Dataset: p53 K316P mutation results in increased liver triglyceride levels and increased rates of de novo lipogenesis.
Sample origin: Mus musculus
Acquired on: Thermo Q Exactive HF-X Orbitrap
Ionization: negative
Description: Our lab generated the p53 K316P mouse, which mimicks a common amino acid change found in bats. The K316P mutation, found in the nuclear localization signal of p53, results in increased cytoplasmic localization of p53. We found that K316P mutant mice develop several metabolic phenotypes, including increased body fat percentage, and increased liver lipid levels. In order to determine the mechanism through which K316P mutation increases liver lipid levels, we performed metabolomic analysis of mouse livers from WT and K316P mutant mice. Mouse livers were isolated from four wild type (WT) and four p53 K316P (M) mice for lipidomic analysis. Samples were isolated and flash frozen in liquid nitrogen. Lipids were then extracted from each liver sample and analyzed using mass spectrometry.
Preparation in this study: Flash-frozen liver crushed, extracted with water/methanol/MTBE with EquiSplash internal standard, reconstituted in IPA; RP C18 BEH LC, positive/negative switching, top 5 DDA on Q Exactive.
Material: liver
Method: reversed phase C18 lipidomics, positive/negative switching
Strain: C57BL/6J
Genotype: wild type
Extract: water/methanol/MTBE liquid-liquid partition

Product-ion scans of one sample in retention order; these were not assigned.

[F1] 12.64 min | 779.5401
> x=56.0582 y=42
> x=61.0104 y=100
> x=84.0075 y=48
> x=98.0712 y=47
> x=103.9193 y=65
> x=708.0960 y=82

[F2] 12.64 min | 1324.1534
> x=114.9486 y=44
> x=302.2392 y=100
> x=458.0362 y=51
> x=552.5687 y=46
> x=622.0491 y=42
> x=665.5790 y=50
> x=708.1724 y=55
> x=1281.1124 y=56

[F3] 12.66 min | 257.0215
> x=170.0351 y=8
> x=176.2227 y=8
> x=203.0842 y=9
> x=213.0137 y=100
> x=216.2094 y=38
> x=216.9899 y=27
> x=228.9894 y=23
> x=236.9958 y=17

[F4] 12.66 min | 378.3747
> x=55.0288 y=2
> x=56.9433 y=3
> x=57.0335 y=3
> x=105.0198 y=3
> x=123.0814 y=3
> x=133.9350 y=3
> x=149.0211 y=3
> x=194.8289 y=3
> x=257.7474 y=3
> x=282.8763 y=3
> x=293.1795 y=5
> x=335.3323 y=4
> x=345.0440 y=3
> x=351.3633 y=5
> x=356.9426 y=3
> x=358.9880 y=3
> x=378.3744 y=100

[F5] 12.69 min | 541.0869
> x=51.0517 y=5
> x=61.0052 y=10
> x=195.0240 y=13
> x=213.0141 y=84
> x=302.1917 y=8
> x=497.0962 y=100

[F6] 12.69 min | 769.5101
> x=61.0062 y=100
> x=97.9774 y=49
> x=97.9849 y=52
> x=524.4160 y=53
> x=725.2315 y=65
> x=725.8859 y=59

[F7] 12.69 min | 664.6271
> x=61.0055 y=100
> x=217.0982 y=50
> x=337.3471 y=52
> x=664.6323 y=59

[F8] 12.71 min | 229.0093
> x=229.0091 y=100

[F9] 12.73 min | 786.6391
> x=61.0020 y=20
> x=169.9182 y=9
> x=279.7498 y=9
> x=281.2530 y=9
> x=309.2796 y=100
> x=337.3150 y=13
> x=479.3315 y=10
> x=620.5394 y=11

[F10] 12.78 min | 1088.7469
> x=98.8562 y=27
> x=119.9932 y=22
> x=145.8492 y=20
> x=155.0819 y=44
> x=179.9144 y=21
> x=186.1248 y=35
> x=197.1296 y=100
> x=256.2035 y=41
> x=285.2461 y=21
> x=921.2568 y=25
> x=1037.5623 y=26

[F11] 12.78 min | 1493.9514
> x=112.0734 y=11
> x=144.8461 y=11
> x=152.9953 y=59
> x=217.9984 y=11
> x=277.2173 y=40
> x=279.2326 y=100
> x=413.2107 y=13
> x=430.7800 y=11
> x=709.9784 y=19
> x=952.4799 y=11
> x=1244.9766 y=13

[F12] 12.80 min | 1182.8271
> x=84.0233 y=81
> x=128.1249 y=72
> x=197.1300 y=100
> x=342.4145 y=87
> x=890.2385 y=86
> x=1069.1481 y=88

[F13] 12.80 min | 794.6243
> x=61.0052 y=37
> x=85.8711 y=16
> x=89.0176 y=17
> x=204.0434 y=27
> x=219.0658 y=100
> x=283.2672 y=24
> x=302.2372 y=41
> x=381.2970 y=18
> x=475.5769 y=19
> x=779.5963 y=43

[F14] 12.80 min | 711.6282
> x=60.8972 y=20
> x=61.0011 y=41
> x=61.0042 y=30
> x=61.9873 y=100
> x=159.1735 y=24
> x=450.2443 y=21
> x=622.2006 y=21

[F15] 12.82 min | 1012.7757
> x=78.9586 y=56
> x=285.3035 y=53
> x=327.2339 y=100
> x=485.1640 y=58
> x=759.6004 y=65

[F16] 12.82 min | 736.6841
> x=57.1352 y=38
> x=61.0063 y=100
> x=88.2665 y=38
> x=107.8163 y=40
> x=161.2800 y=44
> x=180.4183 y=45
> x=384.8523 y=44
> x=703.6120 y=64

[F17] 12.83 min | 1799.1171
> x=144.4989 y=44
> x=165.3880 y=50
> x=214.2381 y=46
> x=214.6609 y=47
> x=381.3285 y=59
> x=713.5262 y=94
> x=1799.0984 y=100

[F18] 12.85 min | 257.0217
> x=188.9971 y=8
> x=213.0140 y=100
> x=216.9897 y=24
> x=228.9893 y=13
> x=231.0243 y=8
> x=236.9967 y=11
> x=257.0256 y=76

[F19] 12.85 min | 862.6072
> x=61.0022 y=100
> x=103.9231 y=41
> x=153.1930 y=39
> x=204.9060 y=61
> x=213.0138 y=85
> x=216.2289 y=39
> x=302.1869 y=73

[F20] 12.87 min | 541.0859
> x=53.9670 y=4
> x=61.0073 y=8
> x=96.1184 y=5
> x=195.0229 y=8
> x=213.0142 y=84
> x=257.0052 y=7
> x=497.0960 y=100

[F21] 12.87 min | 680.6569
> x=61.0097 y=65
> x=68.9826 y=31
> x=86.0815 y=26
> x=166.9925 y=100
> x=167.9954 y=46
> x=315.9876 y=32
> x=519.5292 y=30

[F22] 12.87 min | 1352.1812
> x=103.9186 y=29
> x=109.8823 y=30
> x=316.0672 y=33
> x=464.3182 y=41
> x=499.6960 y=31
> x=959.2879 y=33
> x=1352.1763 y=100

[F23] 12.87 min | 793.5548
> x=61.0069 y=82
> x=63.9222 y=58
> x=139.8945 y=49
> x=185.9490 y=58
> x=221.7875 y=70
> x=245.0483 y=51
> x=302.2343 y=100
> x=337.9724 y=59

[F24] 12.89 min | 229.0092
> x=229.0091 y=100

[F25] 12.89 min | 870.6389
> x=61.0009 y=28
> x=61.0038 y=21
> x=150.9330 y=20
> x=214.7816 y=58
> x=214.8083 y=100
> x=257.0212 y=45
> x=302.1821 y=21
> x=505.7670 y=17
> x=870.6356 y=29

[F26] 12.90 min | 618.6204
> x=60.9993 y=20
> x=106.8789 y=8
> x=214.7931 y=79
> x=268.2655 y=45
> x=328.2859 y=10
> x=361.2271 y=11
> x=603.5037 y=10
> x=618.6205 y=100

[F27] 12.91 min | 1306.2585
> x=120.8541 y=61
> x=200.0637 y=51
> x=249.2219 y=71
> x=557.4960 y=59
> x=1058.0621 y=81
> x=1066.3141 y=63
> x=1139.7981 y=57
> x=1306.2437 y=100

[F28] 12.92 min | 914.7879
> x=77.0928 y=15
> x=83.8699 y=19
> x=96.9585 y=19
> x=172.1859 y=14
> x=214.8339 y=82
> x=214.8603 y=59
> x=265.1484 y=100
> x=302.1956 y=28
> x=328.7242 y=17
> x=403.1646 y=17

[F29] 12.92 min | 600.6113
> x=56.9185 y=5
> x=61.0068 y=10
> x=65.9128 y=4
> x=87.8759 y=4
> x=136.0478 y=5
> x=358.0267 y=5
> x=476.8076 y=5
> x=530.5328 y=4
> x=600.6091 y=100

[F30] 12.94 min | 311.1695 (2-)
> x=61.0088 y=1
> x=61.0119 y=1
> x=183.0113 y=10
> x=184.0188 y=1
> x=201.6316 y=1
> x=216.9894 y=1
> x=222.9981 y=1
> x=240.9888 y=1
> x=250.9941 y=1
> x=271.0006 y=1
> x=290.9827 y=5
> x=302.1892 y=3
> x=311.1688 y=100
